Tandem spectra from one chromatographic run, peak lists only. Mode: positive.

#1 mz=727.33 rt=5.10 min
Product m/z:
639.263 709.487 579.438 635.437 561.498 621.567 667.456 523.613 657.485 409.216 505.393 543.422 367.121 405.417 467.082 399.323 353.226 285.272 477.180 451.091 415.438 649.197 481.421 568.612 364.230 439.295 423.379 245.159
Relative:
100 94 61 48 47 45 39 37 25 22 22 18 18 15 14 14 14 13 13 12 12 12 10 9 8 7 7 7

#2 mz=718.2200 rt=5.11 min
Product m/z:
285.215 311.173 539.199 521.423 538.466 700.710 683.482 286.211 309.165 537.459
Relative:
100 75 72 36 22 8 5 5 3 3

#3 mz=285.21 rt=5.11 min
Product m/z:
229.144 94.949 109.011 211.059 122.974 97.008 80.975 111.050 136.987 193.142 103.085 85.049 151.129 88.895 83.026 78.985 116.898 187.149 191.074
Relative:
100 71 60 55 47 31 28 26 18 10 8 8 7 7 6 5 4 3 2

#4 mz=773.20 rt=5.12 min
Product m/z:
755.355 579.449 639.377 737.383 681.279 695.395 597.395 561.366 621.446 657.473 469.322 371.308 487.287 409.224 547.375 427.281 353.243 677.320 663.364 431.255 505.367 529.252 425.302 656.829 523.400 399.369 381.297 407.304
Relative:
100 52 46 28 27 20 18 15 15 14 13 10 10 10 6 6 6 6 5 5 5 5 5 5 5 4 4 4

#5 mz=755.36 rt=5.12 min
Product m/z:
737.426 639.388 579.322 663.384 621.414 561.433 695.501 523.424 547.389 583.278 597.180 427.211 329.177 377.313 529.410 677.450 441.356 505.313 465.416 371.309 431.243 361.143 345.420 389.194 301.253 467.309 363.287 487.542
Relative:
100 73 58 47 30 25 25 11 10 9 9 9 8 8 8 7 7 7 6 6 6 6 5 5 5 5 5 4

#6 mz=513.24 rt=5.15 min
Product m/z:
498.224 469.212 499.228 485.239 470.278 486.268 513.241 497.474 454.274 483.259 484.295 457.315 496.276 455.252 495.195
Relative:
100 40 35 32 18 12 10 8 7 6 5 3 3 3 2

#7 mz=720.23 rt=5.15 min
Product m/z:
540.082 285.220 311.164 539.131 286.229 312.283 522.503 701.860 521.498 700.860 538.351 684.483 700.057 683.506
Relative:
100 71 54 46 45 37 30 12 10 9 6 5 4 2

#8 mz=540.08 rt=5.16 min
Product m/z:
311.297 522.428 285.208 521.386 312.217 286.279 229.162 237.180 211.114 212.177 220.236 238.276 254.299 294.346
Relative:
100 96 83 55 53 33 20 13 13 7 7 3 2 2

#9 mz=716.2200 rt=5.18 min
Product m/z:
285.170 537.216 309.169 519.422 536.468 681.429 698.872 283.305 311.287 698.069 683.163
Relative:
100 49 40 30 10 10 7 6 6 3 2

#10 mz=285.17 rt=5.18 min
Product m/z:
229.203 123.079 95.032 96.924 111.105 192.970 81.012 187.049
Relative:
100 39 27 21 10 7 7 4

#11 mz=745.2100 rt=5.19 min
Product m/z:
727.335 639.323 579.356 565.199 709.520 653.354 311.302 667.342 547.453 285.203 657.399 561.340 621.377 337.282 409.334 371.224 441.315 597.398 427.371 313.320 469.390 649.488 353.262 487.256 505.353 566.446 431.230 708.873
Relative:
100 51 51 42 36 33 30 27 27 26 20 19 16 15 13 12 12 11 10 8 8 8 7 7 6 6 6 6

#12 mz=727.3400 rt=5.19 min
Product m/z:
709.574 639.448 579.506 667.438 635.451 561.417 505.307 708.938 621.309 371.333 259.154 409.242 470.087 221.178 389.351 413.373 379.273 235.116 657.316 339.360 368.274 341.227 381.258 345.171 469.448 361.201 321.053 418.295
Relative:
100 72 54 41 30 26 15 14 13 11 10 9 9 9 8 8 8 8 8 8 7 7 7 7 7 7 6 6

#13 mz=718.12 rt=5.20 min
Product m/z:
285.156 539.029 311.198 521.448 286.204 537.232 700.797 520.591 309.174 310.321 519.388 699.734 683.509 698.520 536.560 682.323
Relative:
100 79 57 26 11 10 9 8 8 7 5 5 3 3 3 2

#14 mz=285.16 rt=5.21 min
Product m/z:
229.109 211.121 109.039 94.956 123.088 80.958 137.111 97.008 111.037 103.105 88.981 230.214 85.016 151.200 117.138 83.009 112.070 93.079 110.047 173.162 131.006 79.028 209.248 99.055
Relative:
100 50 45 44 37 30 24 20 20 12 9 8 7 6 4 4 3 3 3 3 3 3 3 2

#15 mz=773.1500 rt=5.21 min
Product m/z:
755.479 579.439 639.456 737.361 681.342 597.446 695.495 754.777 657.494 621.390 561.347 547.369 371.219 409.291 593.368 427.272 677.471 487.376 592.375 381.304 469.378 663.466 353.284 431.253 313.300 365.356 575.517 377.252
Relative:
100 43 42 26 24 15 14 13 13 11 11 7 7 7 7 7 6 6 6 6 6 6 6 5 4 4 4 4

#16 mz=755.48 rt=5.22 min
Product m/z:
737.560 639.398 579.293 695.574 561.314 621.300 663.389 523.477 543.391 657.210 377.262 547.213 427.239 505.390 345.102 597.256 487.203 417.166 469.310 677.474 603.368 503.342 499.399 399.309 301.201 409.415 529.140 694.931
Relative:
100 49 39 34 33 26 23 15 13 13 12 11 9 9 7 6 6 5 5 5 5 5 5 4 4 4 4 4

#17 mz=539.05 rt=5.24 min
Product m/z:
285.160 521.407 519.417 311.242 520.433 309.254 445.370 229.231 283.149 255.159 235.207 211.089 310.365 286.169 237.230 217.163 219.238 501.416 325.264 510.313 502.469 509.068 463.205 511.313 281.118 293.337 483.370 512.123
Relative:
100 93 77 67 57 37 16 15 14 14 13 11 10 10 10 9 8 8 7 6 6 5 4 4 4 4 4 3

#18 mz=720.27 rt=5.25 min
Product m/z:
540.035 285.170 311.209 286.201 312.235 539.048 522.530 521.518 701.923 700.697 538.298 684.502 701.323
Relative:
100 61 47 38 32 31 22 9 8 8 6 4 4

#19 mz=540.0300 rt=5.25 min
Product m/z:
285.201 311.201 522.459 312.321 286.280 521.506 229.268 211.126 220.281 254.940 212.031 293.368 219.238
Relative:
100 91 88 52 44 34 20 7 5 3 3 2 2

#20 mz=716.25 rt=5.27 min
Product m/z:
285.179 537.353 309.237 519.397 536.430 681.437 283.125 698.152 697.276 699.329
Relative:
100 40 39 29 8 7 6 6 4 4

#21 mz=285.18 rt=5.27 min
Product m/z:
229.158 94.991 109.047 210.982 123.004 80.955 111.050 173.153 96.892 116.914 151.148 193.159 149.158 115.080
Relative:
100 50 50 46 35 34 18 15 9 8 6 5 3 2

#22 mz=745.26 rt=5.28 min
Product m/z:
727.298 579.330 639.372 653.305 565.279 667.282 709.292 285.225 547.424 597.436 561.350 311.297 657.344 621.435 409.268 371.255 487.304 337.271 427.319 353.132 564.429 441.267 469.248 635.315 313.250 381.157 649.224 569.250
Relative:
100 62 55 33 30 28 28 23 19 19 18 17 17 13 13 13 12 12 10 10 9 8 8 8 7 7 6 6

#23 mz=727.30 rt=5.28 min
Product m/z:
709.390 639.401 667.430 561.366 579.305 635.338 377.357 621.352 649.371 657.278 345.246 523.534 603.440 395.383 519.338 353.303 638.768 485.445 327.300 598.613 547.254 297.225 543.465 299.221 371.031 361.165 540.997 209.147
Relative:
100 62 42 34 33 33 27 27 17 15 13 11 10 9 8 8 8 7 7 7 6 6 6 6 6 5 5 5

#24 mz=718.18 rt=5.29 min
Product m/z:
285.183 538.922 311.249 521.466 537.208 309.207 286.228 520.617 700.291 519.459 310.288 699.056 701.066 683.429 682.444
Relative:
100 78 51 22 19 15 14 9 8 7 7 6 5 3 3

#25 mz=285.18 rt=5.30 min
Product m/z:
229.132 94.968 123.051 109.016 81.044 211.181 137.099 96.981 110.956 230.233 103.096 85.078 150.946 212.059 117.149 193.083 99.048 83.088 89.048 78.964 90.901
Relative:
100 59 38 36 35 34 26 24 19 13 9 8 8 6 6 6 5 5 4 2 2

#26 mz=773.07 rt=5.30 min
Product m/z:
755.370 681.324 639.479 579.446 737.537 561.292 657.416 597.379 753.714 593.495 339.218 695.195 313.323 656.070 487.229 495.358 497.393 381.246 638.560 494.321 592.382 371.267 741.848 534.049 427.191 725.464 575.545 359.201
Relative:
100 23 19 19 18 17 14 13 11 11 8 7 6 6 6 6 5 5 5 5 5 5 4 4 4 4 4 3

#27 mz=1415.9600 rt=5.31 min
Product m/z:
1135.508 1329.156 854.353 1378.184 1075.840 1413.596 1313.840 1119.259 1395.781 495.561 1228.117 1397.489 588.989 1239.825 611.148 1219.536 628.123 806.345 786.320 1137.120 591.863 525.340 514.276 902.628 527.670 1138.427 762.440 1169.467
Relative:
100 71 45 36 33 32 32 29 29 26 25 25 24 24 21 21 20 19 18 17 17 17 16 13 12 10 10 9

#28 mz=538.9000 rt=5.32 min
Product m/z:
519.390 285.129 520.528 309.211 311.205 521.507 445.430 283.265 235.128 217.151 229.178 237.101 211.183 325.280 446.476 281.200 537.298 463.359 255.082 501.438 505.134 509.446 479.379 493.257 286.146 495.136 507.283 464.549
Relative:
100 51 32 27 24 22 20 10 9 9 8 6 6 5 5 5 5 5 5 4 4 4 3 3 3 3 3 3

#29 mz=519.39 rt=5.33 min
Product m/z:
445.331 285.236 427.442 446.284 502.424 501.570 289.249 475.287 283.215 421.429 291.286 227.158 311.182 463.332 464.194 366.174 217.273 258.260 147.129 244.273 339.262 429.472 237.234 221.098 349.033 375.969 450.444 219.109
Relative:
100 33 19 18 16 15 13 12 10 9 9 9 9 8 7 7 6 6 6 6 6 5 5 5 5 5 4 4

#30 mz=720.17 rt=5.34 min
Product m/z:
539.235 285.201 311.209 540.257 286.276 700.763 538.481 312.239 521.469 522.397 701.830 683.408 699.697 684.400
Relative:
100 96 75 58 32 28 25 23 22 20 7 5 4 4

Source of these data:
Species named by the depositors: Uncultured marine microbial community
Instrument: LTQ
Run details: method: positive ionization, LTQ; setting: water column depth 140 m; material: marine particulate organic matter; extract: intact polar lipids
Project: Intact Polar Lipids from Marine Particulate Org Surface
